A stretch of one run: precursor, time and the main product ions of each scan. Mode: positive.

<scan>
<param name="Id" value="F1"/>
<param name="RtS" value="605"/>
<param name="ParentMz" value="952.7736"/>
<mz_array>281.0466 341.0182 355.0696 371.0966 372.1086 429.0824 445.1209 621.2915 845.5480 875.6017 887.6528 905.6490 935.7197 952.7700</mz_array>
<intensity_array>6 4 17 15 5 10 6 12 32 15 7 25 6 100</intensity_array>
</scan>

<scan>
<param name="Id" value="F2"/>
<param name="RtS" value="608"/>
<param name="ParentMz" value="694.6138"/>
<mz_array>579.5349 677.5898 694.6119</mz_array>
<intensity_array>100 4 19</intensity_array>
</scan>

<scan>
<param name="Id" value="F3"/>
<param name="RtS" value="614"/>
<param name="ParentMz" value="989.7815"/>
<mz_array>297.0843 341.0072 341.0266 355.0707 356.0622 371.0987 429.0837 430.0888 446.1043 882.5464 894.5095 908.5389 924.5452 989.7811</mz_array>
<intensity_array>15 9 9 28 9 37 21 8 8 7 12 32 7 100</intensity_array>
</scan>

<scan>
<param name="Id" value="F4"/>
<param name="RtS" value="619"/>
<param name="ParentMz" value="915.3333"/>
<mz_array>608.8542 609.8648 610.8730 611.8798 612.8872 613.8914 614.8947 915.3335</mz_array>
<intensity_array>1 4 27 25 14 7 3 100</intensity_array>
</scan>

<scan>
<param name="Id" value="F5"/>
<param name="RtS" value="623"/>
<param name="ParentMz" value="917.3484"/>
<mz_array>611.8799 612.8853 613.8920 614.8952 917.3452</mz_array>
<intensity_array>7 81 46 4 100</intensity_array>
</scan>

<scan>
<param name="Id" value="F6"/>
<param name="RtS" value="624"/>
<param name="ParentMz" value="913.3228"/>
<mz_array>607.8539 608.8605 609.8664 610.8733 611.8777 612.8813 613.8887 913.3207</mz_array>
<intensity_array>3 31 37 29 20 13 5 100</intensity_array>
</scan>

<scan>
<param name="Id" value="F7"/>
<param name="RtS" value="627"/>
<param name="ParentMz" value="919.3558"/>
<mz_array>612.8854 613.8922 614.8963 615.8990 919.3549</mz_array>
<intensity_array>5 57 93 7 100</intensity_array>
</scan>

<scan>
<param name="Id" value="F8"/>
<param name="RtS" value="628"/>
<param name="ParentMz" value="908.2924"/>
<mz_array>604.8244 605.8345 606.8468 607.8372 608.8502 609.8751 609.8902 908.2879</mz_array>
<intensity_array>27 15 8 23 6 33 9 100</intensity_array>
</scan>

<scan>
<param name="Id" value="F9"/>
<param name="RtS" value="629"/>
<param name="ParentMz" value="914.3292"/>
<mz_array>608.8675 609.8671 610.8729 611.8807 612.8885 613.8938 614.9016 914.3298</mz_array>
<intensity_array>5 26 30 22 12 6 2 100</intensity_array>
</scan>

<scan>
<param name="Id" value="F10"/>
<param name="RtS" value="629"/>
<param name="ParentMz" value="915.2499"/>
<mz_array>609.8592 609.8802 610.8742 611.8788 612.8855 613.8902 614.8985 915.2456</mz_array>
<intensity_array>10 7 99 100 69 28 3 18</intensity_array>
</scan>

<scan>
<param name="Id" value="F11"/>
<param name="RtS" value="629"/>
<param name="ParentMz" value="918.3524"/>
<mz_array>612.8854 613.8932 614.8972 918.3516</mz_array>
<intensity_array>11 98 10 100</intensity_array>
</scan>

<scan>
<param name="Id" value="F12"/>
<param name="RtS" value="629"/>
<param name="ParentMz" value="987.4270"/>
<mz_array>88.0795 88.1114 89.1150 921.3211 987.4148</mz_array>
<intensity_array>3 10 1 1 100</intensity_array>
</scan>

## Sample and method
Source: Rattus norvegicus
Method: positive mode
Material: lipid standards
Run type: standard
Study: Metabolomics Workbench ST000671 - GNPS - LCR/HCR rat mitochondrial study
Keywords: Metabolomics Workbench, ST000671, MS analysis
